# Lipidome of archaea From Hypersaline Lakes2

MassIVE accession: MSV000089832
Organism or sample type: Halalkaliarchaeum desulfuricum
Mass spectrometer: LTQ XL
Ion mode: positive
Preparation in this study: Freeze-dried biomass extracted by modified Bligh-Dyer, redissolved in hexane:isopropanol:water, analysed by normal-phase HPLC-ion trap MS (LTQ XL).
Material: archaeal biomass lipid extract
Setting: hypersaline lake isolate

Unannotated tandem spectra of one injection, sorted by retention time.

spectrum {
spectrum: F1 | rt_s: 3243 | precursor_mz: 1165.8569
mz	I
618.354	13
705.416	11
1110.276	10
1110.876	10
1114.209	14
1129.021	11
1132.007	100
1132.967	16
1134.033	7
1135.089	9
1136.181	12
1136.807	54
1137.818	11
1149.230	9
}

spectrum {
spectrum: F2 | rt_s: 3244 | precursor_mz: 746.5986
mz	I
177.175	26
221.144	28
265.209	23
273.718	21
309.237	21
339.337	20
354.818	18
383.323	18
399.121	20
613.106	100
693.969	18
716.323	32
737.976	57
738.771	26
}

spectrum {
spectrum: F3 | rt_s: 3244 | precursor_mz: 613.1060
mz	I
133.082	37
177.205	97
230.030	92
265.147	42
273.782	62
295.863	64
485.221	35
494.274	38
516.196	65
552.224	34
557.117	36
591.083	100
604.444	65
605.179	60
}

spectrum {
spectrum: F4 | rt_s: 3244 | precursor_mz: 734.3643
mz	I
221.177	12
265.125	9
273.729	10
341.734	9
357.209	10
363.810	10
613.142	35
614.159	9
681.312	13
703.071	11
704.026	9
715.625	14
716.596	12
725.254	100
}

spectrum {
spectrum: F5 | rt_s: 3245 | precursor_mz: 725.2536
mz	I
221.239	41
251.824	43
295.977	40
326.376	41
341.843	60
363.845	31
386.001	28
407.936	55
429.715	27
449.885	29
612.843	100
613.662	55
681.214	44
702.954	34
}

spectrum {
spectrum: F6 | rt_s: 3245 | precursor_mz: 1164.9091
mz	I
618.559	10
1083.155	11
1087.607	17
1107.635	12
1110.414	10
1113.874	13
1115.961	17
1132.430	29
1136.231	100
1136.851	56
1140.842	9
1149.231	11
1151.635	11
1161.911	11
}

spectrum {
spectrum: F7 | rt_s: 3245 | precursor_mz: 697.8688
mz	I
251.737	10
327.678	14
329.267	11
349.973	13
590.885	22
591.700	19
645.191	18
667.284	11
678.373	15
679.686	21
680.590	18
681.576	10
687.899	11
689.267	100
}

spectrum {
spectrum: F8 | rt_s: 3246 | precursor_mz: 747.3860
mz	I
177.173	14
221.252	19
229.816	16
265.161	11
273.899	14
309.293	10
339.397	10
377.138	11
613.225	52
614.172	16
694.365	27
716.277	23
738.025	100
738.776	51
}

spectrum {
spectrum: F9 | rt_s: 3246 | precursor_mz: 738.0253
mz	I
177.078	33
221.279	27
229.770	19
243.291	13
251.758	27
283.329	14
353.439	14
354.774	14
377.161	13
569.201	24
608.483	14
613.106	100
694.986	14
716.366	25
}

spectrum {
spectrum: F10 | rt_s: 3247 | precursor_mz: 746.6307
mz	I
177.131	17
221.209	23
251.775	22
265.221	14
295.726	13
309.281	19
339.412	16
355.213	12
613.178	100
694.250	16
716.058	16
716.856	17
729.852	13
738.239	75
}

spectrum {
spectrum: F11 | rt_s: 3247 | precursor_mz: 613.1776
mz	I
177.203	28
207.769	56
221.206	49
252.170	100
265.276	23
273.934	93
296.002	27
470.798	37
547.065	46
560.457	43
568.995	52
569.618	84
591.228	66
604.582	55
}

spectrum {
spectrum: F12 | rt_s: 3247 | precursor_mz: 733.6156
mz	I
177.136	24
221.096	23
229.752	23
251.888	22
265.239	21
313.291	20
341.968	35
357.283	24
363.752	30
385.829	20
613.218	92
681.256	29
703.652	20
725.186	100
}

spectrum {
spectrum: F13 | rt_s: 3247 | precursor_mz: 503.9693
mz	I
221.231	10
229.806	10
277.186	10
285.709	12
291.306	25
306.231	17
335.415	11
350.040	16
384.356	12
409.265	87
414.821	80
492.782	100
496.405	8
502.414	28
}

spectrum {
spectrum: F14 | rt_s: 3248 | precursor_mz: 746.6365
mz	I
177.174	27
221.236	43
251.826	38
273.803	31
339.340	27
354.937	25
383.369	27
612.930	67
613.644	48
693.931	26
694.735	32
716.211	37
738.033	100
738.778	41
}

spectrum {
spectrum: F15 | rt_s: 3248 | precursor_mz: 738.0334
mz	I
179.135	17
243.304	18
251.746	17
326.287	36
376.875	41
449.803	14
604.338	25
612.712	100
641.175	17
672.220	15
693.349	35
694.159	24
705.685	17
716.289	26
}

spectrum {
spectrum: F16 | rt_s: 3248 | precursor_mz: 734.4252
mz	I
177.206	13
221.258	18
265.259	14
313.290	13
341.741	14
357.261	14
364.044	20
385.925	13
612.968	32
613.697	20
681.246	17
715.688	14
725.034	100
725.851	54
}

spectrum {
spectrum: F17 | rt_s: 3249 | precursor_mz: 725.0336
mz	I
221.255	44
251.755	22
265.246	24
295.901	37
320.100	29
341.860	24
353.425	23
364.108	24
407.898	28
568.720	22
604.306	31
613.034	100
681.140	32
703.160	41
}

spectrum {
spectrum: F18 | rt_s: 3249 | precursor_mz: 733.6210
mz	I
177.109	23
221.172	26
251.853	30
265.175	20
341.947	24
357.240	21
363.928	28
385.944	24
407.932	18
612.931	62
613.620	46
681.715	23
703.233	30
725.137	100
}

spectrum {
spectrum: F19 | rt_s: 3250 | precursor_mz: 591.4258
mz	I
133.172	100
177.143	86
221.152	46
265.279	57
309.226	57
353.285	60
397.301	36
415.367	17
441.308	27
459.344	22
485.339	32
503.359	69
547.391	74
573.379	31
}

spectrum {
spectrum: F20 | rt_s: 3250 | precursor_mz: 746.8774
mz	I
221.192	18
229.821	21
251.844	24
265.167	15
295.830	15
339.300	16
377.012	14
613.210	86
614.164	15
694.416	24
716.033	15
716.812	16
738.192	100
739.304	14
}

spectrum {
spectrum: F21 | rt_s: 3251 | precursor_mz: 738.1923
mz	I
265.301	42
296.061	21
353.230	31
355.102	21
398.903	22
442.060	25
494.091	29
515.729	22
581.733	23
612.885	100
613.603	63
685.121	29
694.102	24
707.673	24
}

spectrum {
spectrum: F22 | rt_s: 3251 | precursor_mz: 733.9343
mz	I
177.136	17
221.227	24
251.765	23
273.903	20
313.338	17
341.965	23
357.405	18
363.788	23
386.011	24
613.165	99
681.217	35
703.259	26
725.056	100
725.720	46
}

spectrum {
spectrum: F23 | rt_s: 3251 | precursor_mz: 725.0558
mz	I
273.819	26
295.746	17
296.351	17
309.320	17
317.681	17
342.010	51
363.689	27
385.906	31
397.426	19
408.039	26
560.421	21
612.818	100
681.283	29
702.867	42
}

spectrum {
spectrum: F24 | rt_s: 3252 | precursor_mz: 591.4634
mz	I
133.067	96
177.096	100
221.100	52
265.124	51
309.231	48
353.191	45
397.347	51
441.344	28
459.318	22
485.347	25
503.357	69
547.370	78
548.449	23
573.365	23
}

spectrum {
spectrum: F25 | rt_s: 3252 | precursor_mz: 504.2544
mz	I
277.022	21
291.356	23
306.043	10
320.653	29
350.128	24
379.410	8
384.400	13
409.282	76
414.866	100
492.579	61
493.301	42
496.056	8
498.185	15
502.432	29
}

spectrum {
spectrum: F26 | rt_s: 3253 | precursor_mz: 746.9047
mz	I
221.220	34
229.775	21
265.214	15
273.775	22
377.090	23
383.328	16
398.969	19
613.129	100
614.167	20
694.064	14
694.745	16
716.360	28
737.939	71
738.751	50
}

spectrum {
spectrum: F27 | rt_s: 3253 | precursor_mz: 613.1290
mz	I
177.213	33
199.208	50
207.931	21
251.846	37
265.108	33
504.077	23
515.978	19
524.871	35
529.105	19
582.321	28
590.978	48
591.585	75
592.393	36
604.725	100
}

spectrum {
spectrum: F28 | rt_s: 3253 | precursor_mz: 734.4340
mz	I
221.226	18
265.197	13
273.872	15
341.827	14
357.300	18
363.989	15
385.953	15
613.141	60
681.174	22
703.294	19
715.263	14
716.324	15
724.962	100
725.708	60
}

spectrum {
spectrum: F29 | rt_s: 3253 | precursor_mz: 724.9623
mz	I
177.209	28
229.896	27
251.795	27
265.261	17
273.737	21
309.347	25
341.815	35
363.825	39
429.682	16
537.999	17
613.129	100
681.123	33
714.856	20
715.617	16
}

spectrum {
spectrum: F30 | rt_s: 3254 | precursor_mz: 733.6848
mz	I
177.187	20
221.227	22
229.754	20
251.767	23
265.223	25
341.993	29
357.293	22
363.978	29
612.840	53
613.611	49
681.264	24
716.748	20
724.886	29
725.489	100
}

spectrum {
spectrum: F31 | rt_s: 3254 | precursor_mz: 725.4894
mz	I
177.168	62
199.195	64
221.195	46
273.836	39
309.385	68
341.747	40
357.268	34
362.030	43
363.982	56
481.790	47
612.834	100
621.234	41
637.234	43
681.060	43
}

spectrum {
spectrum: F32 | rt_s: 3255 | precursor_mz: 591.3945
mz	I
133.086	100
177.185	87
221.210	51
265.147	47
309.225	53
353.277	50
397.248	43
441.225	20
459.421	23
485.289	29
503.415	64
504.487	18
547.389	71
573.345	26
}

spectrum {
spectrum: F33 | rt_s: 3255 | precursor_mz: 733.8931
mz	I
177.223	17
221.258	25
273.863	21
309.331	19
313.345	18
341.793	23
357.290	19
363.981	25
612.839	50
613.741	40
681.264	19
703.049	18
703.824	18
725.193	100
}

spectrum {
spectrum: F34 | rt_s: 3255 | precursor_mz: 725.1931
mz	I
220.999	22
265.196	15
313.320	15
326.241	18
341.929	48
363.711	31
385.809	20
568.591	19
604.844	21
613.139	100
614.998	20
621.562	19
681.073	18
703.020	24
}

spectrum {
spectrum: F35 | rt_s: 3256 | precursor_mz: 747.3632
mz	I
177.137	13
221.222	14
273.930	12
309.241	11
377.000	16
398.918	12
604.563	11
613.147	55
614.119	13
694.213	13
716.369	17
729.743	12
738.049	100
738.761	44
}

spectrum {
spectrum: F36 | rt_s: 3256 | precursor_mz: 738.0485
mz	I
221.274	19
265.256	25
273.714	28
295.812	22
317.903	28
353.298	32
397.105	25
428.349	24
506.602	27
604.108	16
612.924	100
613.857	48
693.893	42
715.904	33
}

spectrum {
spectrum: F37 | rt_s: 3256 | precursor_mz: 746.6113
mz	I
177.184	21
221.236	34
229.746	28
265.322	23
309.276	24
339.354	32
376.967	22
383.337	30
399.026	27
612.912	87
613.651	80
694.236	33
716.214	31
738.355	100
}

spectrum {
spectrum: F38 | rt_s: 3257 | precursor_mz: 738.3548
mz	I
207.793	22
221.243	28
251.730	28
265.271	21
273.748	25
295.992	30
309.339	22
398.882	20
420.828	30
559.865	21
613.065	100
638.576	21
696.601	24
716.173	34
}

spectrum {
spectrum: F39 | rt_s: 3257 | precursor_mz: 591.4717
mz	I
133.122	100
177.129	92
221.242	46
265.199	48
309.268	59
327.316	18
353.273	53
397.311	38
441.425	27
459.347	23
485.322	29
503.426	74
547.416	74
573.434	33
}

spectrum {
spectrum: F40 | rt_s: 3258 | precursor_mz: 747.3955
mz	I
177.159	12
221.152	15
229.899	12
251.850	17
265.208	11
339.366	14
383.407	11
398.954	12
612.967	43
613.609	32
694.801	14
716.348	18
737.896	100
738.768	64
}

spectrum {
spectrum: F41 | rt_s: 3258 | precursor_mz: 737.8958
mz	I
177.214	22
229.790	24
353.265	18
354.719	28
376.720	34
385.004	19
399.027	22
441.504	24
612.953	100
613.556	67
692.867	18
694.079	51
694.797	34
716.117	44
}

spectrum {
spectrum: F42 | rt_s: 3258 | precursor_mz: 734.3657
mz	I
177.132	9
221.136	9
251.813	10
273.828	10
295.769	10
309.228	10
341.958	11
363.976	14
385.875	10
613.188	43
681.281	14
715.774	11
725.233	100
726.344	10
}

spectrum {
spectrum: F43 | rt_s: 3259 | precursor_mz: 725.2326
mz	I
177.195	42
229.750	35
265.233	41
317.750	32
319.987	35
341.687	39
357.069	43
363.988	49
385.932	46
612.910	96
613.863	32
680.972	77
681.640	39
702.965	100
}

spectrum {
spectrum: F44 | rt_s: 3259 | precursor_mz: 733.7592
mz	I
221.137	29
251.818	42
265.180	25
273.859	33
313.358	24
341.919	36
357.388	25
363.924	38
613.131	100
614.172	22
681.217	38
703.289	47
725.020	88
725.781	59
}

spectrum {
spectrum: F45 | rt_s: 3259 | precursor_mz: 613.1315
mz	I
174.923	21
207.808	32
221.160	38
229.857	62
251.889	47
273.910	68
294.982	33
326.963	24
397.297	27
569.202	87
591.520	51
595.693	100
604.225	59
605.307	42
}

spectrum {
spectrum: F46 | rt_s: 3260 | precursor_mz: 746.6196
mz	I
177.160	22
221.149	17
229.874	18
273.861	18
309.299	16
317.939	15
376.958	18
383.340	17
613.171	100
614.081	15
716.279	23
737.327	18
738.015	68
738.740	38
}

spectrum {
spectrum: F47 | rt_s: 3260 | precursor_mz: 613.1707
mz	I
207.766	42
229.803	79
243.186	79
251.930	99
265.229	43
273.727	97
309.290	57
339.918	32
405.813	33
507.242	30
538.435	46
551.474	40
569.749	86
604.666	100
}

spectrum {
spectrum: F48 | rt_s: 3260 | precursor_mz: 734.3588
mz	I
177.179	8
229.786	7
265.277	8
313.248	7
341.825	9
357.215	11
363.931	11
385.826	7
612.893	27
613.639	17
681.738	9
703.058	8
716.433	9
725.218	100
}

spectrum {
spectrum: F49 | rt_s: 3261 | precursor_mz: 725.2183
mz	I
229.872	33
251.765	40
309.289	27
317.791	20
341.890	22
363.802	24
385.912	25
408.042	38
604.265	19
612.912	100
613.649	34
659.086	26
681.096	45
703.005	20
}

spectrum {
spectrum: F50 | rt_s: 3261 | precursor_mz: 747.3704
mz	I
177.193	9
221.183	16
251.887	11
265.271	10
273.813	14
353.225	8
612.888	29
613.634	23
694.202	18
716.224	12
729.048	9
737.232	11
738.250	100
739.248	14
}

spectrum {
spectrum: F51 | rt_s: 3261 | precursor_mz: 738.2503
mz	I
221.262	20
229.780	15
252.161	12
265.227	14
282.316	12
295.717	13
309.313	17
383.332	20
398.794	18
421.077	12
443.074	12
613.091	100
693.946	33
716.289	13
}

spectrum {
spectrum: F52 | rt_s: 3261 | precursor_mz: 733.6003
mz	I
221.100	25
229.788	23
251.751	24
273.853	25
313.384	22
341.979	33
357.288	25
363.707	28
385.916	28
613.202	100
681.034	25
703.364	24
725.004	76
725.722	27
}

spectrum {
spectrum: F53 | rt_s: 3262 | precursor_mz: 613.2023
mz	I
221.230	61
229.826	78
243.245	42
252.144	32
274.279	26
309.347	56
353.246	30
371.427	33
560.053	36
569.447	54
591.299	100
595.528	46
596.522	38
604.384	47
}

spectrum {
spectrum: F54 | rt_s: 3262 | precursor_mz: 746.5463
mz	I
177.165	28
221.225	35
251.757	23
265.157	18
309.174	19
339.347	23
383.279	23
613.136	100
614.044	21
694.670	23
716.755	26
729.675	21
737.083	19
738.147	89
}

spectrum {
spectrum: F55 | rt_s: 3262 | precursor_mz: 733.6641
mz	I
177.157	22
221.108	20
229.748	22
251.840	24
273.782	27
295.710	20
313.302	18
341.995	26
357.224	20
363.901	20
612.930	58
613.683	32
681.303	20
725.175	100
}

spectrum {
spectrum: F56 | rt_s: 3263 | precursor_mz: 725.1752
mz	I
265.282	27
273.855	34
309.175	40
341.902	39
357.305	28
449.700	30
524.898	33
577.415	33
613.032	100
627.893	28
659.133	53
681.167	68
693.515	40
703.432	49
}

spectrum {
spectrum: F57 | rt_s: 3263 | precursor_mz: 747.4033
mz	I
177.103	10
221.244	10
265.267	9
273.935	8
339.388	10
559.608	6
613.180	34
614.040	7
694.316	12
715.957	8
716.661	7
729.894	8
737.039	8
738.283	100
}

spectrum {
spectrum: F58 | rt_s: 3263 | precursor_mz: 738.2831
mz	I
177.162	19
221.120	29
326.345	14
338.911	17
353.232	13
376.916	12
388.300	14
415.468	14
594.605	18
613.000	100
613.756	19
694.217	16
694.846	16
714.924	13
}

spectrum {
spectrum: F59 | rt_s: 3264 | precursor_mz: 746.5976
mz	I
177.185	19
221.247	29
229.854	16
251.791	20
273.826	23
339.380	21
376.943	21
398.875	19
538.093	16
613.102	100
614.070	16
716.288	27
738.053	57
738.834	25
}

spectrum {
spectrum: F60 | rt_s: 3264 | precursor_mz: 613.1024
mz	I
177.169	31
221.030	24
229.839	51
250.859	29
251.896	100
273.758	31
295.822	26
507.700	28
529.499	27
569.153	69
582.569	30
590.935	28
591.775	42
604.676	59
}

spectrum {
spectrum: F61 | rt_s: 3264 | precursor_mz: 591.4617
mz	I
133.121	100
177.228	98
265.200	54
309.302	60
353.404	52
397.289	41
415.427	18
441.383	27
459.388	24
485.387	27
503.396	71
547.394	85
548.476	20
573.440	40
}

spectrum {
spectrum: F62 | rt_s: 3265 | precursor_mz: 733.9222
mz	I
177.165	16
251.957	15
295.815	13
313.327	15
342.022	21
357.297	20
363.694	19
385.794	12
613.212	69
614.191	12
681.222	24
703.281	29
716.561	17
725.198	100
}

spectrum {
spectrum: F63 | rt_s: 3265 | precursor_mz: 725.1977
mz	I
177.177	29
221.169	16
229.812	25
251.786	15
273.826	35
313.389	14
353.372	16
363.698	23
385.961	24
568.685	29
604.428	16
606.635	16
613.062	100
703.037	19
}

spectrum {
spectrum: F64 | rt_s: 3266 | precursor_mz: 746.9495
mz	I
177.097	17
221.188	21
251.872	24
265.205	15
326.400	14
353.270	13
376.866	21
383.442	15
613.178	90
694.213	28
716.255	19
729.107	17
730.276	14
738.211	100
}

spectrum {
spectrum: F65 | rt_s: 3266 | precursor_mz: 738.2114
mz	I
221.212	38
251.728	47
295.779	28
309.369	44
382.813	31
397.235	35
398.803	47
604.650	29
612.932	100
613.679	24
677.612	41
694.112	46
715.909	30
716.576	39
}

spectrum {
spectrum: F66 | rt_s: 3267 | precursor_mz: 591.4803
mz	I
133.082	85
177.124	100
221.082	46
265.132	47
309.215	46
353.174	42
371.301	19
397.319	40
441.267	34
459.458	18
503.350	64
547.448	61
548.396	19
573.363	26
}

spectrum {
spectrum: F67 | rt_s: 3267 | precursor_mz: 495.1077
mz	I
221.260	9
251.846	6
315.044	7
320.804	7
341.760	7
363.899	8
385.988	6
409.228	50
414.830	39
475.391	6
476.440	13
478.429	19
483.986	100
485.045	10
}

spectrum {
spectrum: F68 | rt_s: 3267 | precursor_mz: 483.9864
mz	I
199.230	20
243.288	17
265.314	9
270.883	10
300.313	7
314.858	12
320.003	10
341.978	9
357.378	6
364.127	6
403.380	8
409.208	100
409.963	14
459.458	8
}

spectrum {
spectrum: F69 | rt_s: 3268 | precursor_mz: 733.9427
mz	I
177.182	15
221.180	19
251.911	14
265.124	14
295.949	15
313.318	13
341.797	13
357.260	13
385.967	18
613.157	55
681.100	17
703.708	15
716.806	12
725.263	100
}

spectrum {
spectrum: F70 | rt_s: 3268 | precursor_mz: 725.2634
mz	I
177.177	38
251.858	36
295.740	32
319.720	31
353.439	33
363.831	83
370.413	31
386.084	38
496.384	36
568.878	39
590.965	33
613.059	100
637.156	35
681.098	59
}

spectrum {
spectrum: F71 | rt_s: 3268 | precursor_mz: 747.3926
mz	I
177.125	13
221.232	17
251.832	16
265.264	13
273.772	12
309.361	10
398.753	11
612.924	30
613.658	31
716.302	15
729.409	11
737.234	15
738.279	100
739.364	18
}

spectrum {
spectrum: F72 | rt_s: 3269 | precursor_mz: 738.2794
mz	I
221.245	32
243.274	17
251.777	34
295.699	19
355.085	34
376.843	25
399.100	16
427.359	24
492.977	16
613.130	100
693.995	62
696.401	20
707.141	16
716.026	30
}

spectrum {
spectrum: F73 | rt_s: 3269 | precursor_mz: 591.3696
mz	I
221.164	69
265.308	66
309.323	63
327.379	31
353.306	70
371.453	27
397.313	56
441.294	33
459.461	31
485.389	37
503.408	90
547.384	100
548.584	28
573.429	42
}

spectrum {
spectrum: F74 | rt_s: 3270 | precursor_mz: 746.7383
mz	I
177.214	22
221.267	31
229.795	19
251.818	25
265.296	20
354.699	16
383.313	19
613.156	100
694.831	20
716.344	17
729.249	19
735.490	17
736.242	15
738.302	88
}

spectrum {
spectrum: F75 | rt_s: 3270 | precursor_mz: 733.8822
mz	I
177.152	17
221.219	19
251.830	19
265.250	14
273.763	19
342.070	20
357.307	20
386.028	18
613.139	56
614.128	15
681.352	23
702.991	15
703.819	17
725.231	100
}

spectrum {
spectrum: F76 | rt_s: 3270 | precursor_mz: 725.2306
mz	I
221.169	17
229.793	28
265.246	37
313.304	16
341.705	44
383.860	16
385.775	41
568.597	14
571.189	15
613.014	100
628.144	17
658.970	20
681.068	41
703.429	35
}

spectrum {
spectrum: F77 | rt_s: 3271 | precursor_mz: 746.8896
mz	I
177.096	27
221.248	32
265.130	19
309.174	22
339.352	20
354.982	32
604.336	21
613.151	100
614.125	28
694.195	24
735.577	21
736.896	28
737.963	95
738.698	43
}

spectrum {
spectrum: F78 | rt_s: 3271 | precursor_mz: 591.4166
mz	I
177.126	100
221.069	53
265.231	52
309.298	61
353.260	53
371.280	20
397.283	36
441.382	33
459.331	20
485.355	22
503.474	66
547.397	81
548.438	19
573.573	20
}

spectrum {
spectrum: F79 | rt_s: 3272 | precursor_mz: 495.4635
mz	I
221.188	6
273.909	5
320.683	6
350.082	4
364.019	5
385.769	4
409.189	40
414.865	43
449.037	4
476.371	11
478.365	17
484.008	100
485.347	6
489.580	15
}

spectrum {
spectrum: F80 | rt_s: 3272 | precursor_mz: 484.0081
mz	I
177.166	12
199.238	35
221.176	34
243.144	24
265.149	22
271.001	16
300.338	30
313.367	12
314.826	30
319.680	12
329.739	30
342.052	15
363.711	10
409.000	100
}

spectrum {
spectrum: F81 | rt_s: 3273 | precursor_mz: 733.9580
mz	I
177.146	17
221.145	19
229.750	16
265.130	19
313.344	16
341.894	19
357.221	17
363.888	27
385.825	16
613.084	76
703.270	27
716.283	16
724.977	100
725.747	43
}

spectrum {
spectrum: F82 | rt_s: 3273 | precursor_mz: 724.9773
mz	I
222.189	29
229.915	38
265.208	36
284.073	32
295.815	40
327.217	26
341.904	74
357.378	30
363.696	26
407.979	36
559.904	25
613.158	100
671.579	35
703.258	46
}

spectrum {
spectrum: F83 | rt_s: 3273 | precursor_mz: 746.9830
mz	I
177.225	32
221.278	47
229.810	33
251.812	30
265.318	28
273.910	34
612.909	81
613.700	82
693.904	31
694.729	30
716.296	35
737.478	53
738.150	100
738.759	64
}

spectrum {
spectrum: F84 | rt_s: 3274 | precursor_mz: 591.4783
mz	I
133.136	94
177.210	100
221.177	59
265.174	61
309.312	60
327.352	26
353.286	54
397.393	46
459.260	25
485.374	31
503.334	81
547.421	81
548.480	27
573.510	40
}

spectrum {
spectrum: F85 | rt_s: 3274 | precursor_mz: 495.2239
mz	I
221.180	6
341.859	8
363.880	7
409.145	44
410.025	13
414.921	45
424.893	6
475.139	6
476.442	8
477.164	8
478.409	18
483.979	100
485.056	14
489.568	7
}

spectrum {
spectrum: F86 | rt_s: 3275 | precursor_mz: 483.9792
mz	I
243.287	12
265.126	8
285.819	8
313.097	4
314.728	4
319.946	7
341.974	13
344.372	6
357.374	9
363.827	5
409.171	100
459.045	7
460.032	4
472.977	5
}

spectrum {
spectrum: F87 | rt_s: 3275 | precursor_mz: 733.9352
mz	I
177.209	22
221.205	31
229.828	25
341.966	26
357.192	21
363.725	19
386.014	20
612.883	60
613.684	51
681.263	27
703.227	27
716.450	23
724.973	100
725.786	52
}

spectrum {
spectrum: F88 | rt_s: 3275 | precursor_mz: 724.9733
mz	I
229.786	16
265.188	14
267.261	15
282.148	18
341.831	28
357.283	43
364.059	29
371.244	24
385.875	15
516.072	15
613.034	100
659.034	25
681.172	52
703.062	65
}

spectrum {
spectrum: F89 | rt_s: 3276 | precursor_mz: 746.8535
mz	I
251.810	25
265.193	17
309.270	19
339.258	15
354.677	15
376.922	19
604.700	17
613.197	96
614.119	19
694.361	33
716.778	19
735.452	17
737.268	25
738.297	100
}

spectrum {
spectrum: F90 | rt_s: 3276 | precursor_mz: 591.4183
mz	I
177.179	100
221.235	50
265.210	58
309.312	55
327.277	21
353.203	57
397.277	36
441.279	28
459.216	25
485.338	25
503.361	74
547.368	85
548.374	28
573.289	25
}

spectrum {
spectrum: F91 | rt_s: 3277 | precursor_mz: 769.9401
mz	I
221.203	33
265.269	25
341.411	22
356.029	47
377.685	23
384.354	42
385.372	50
635.237	100
695.110	25
739.318	24
751.768	23
752.600	30
760.966	86
761.660	26
}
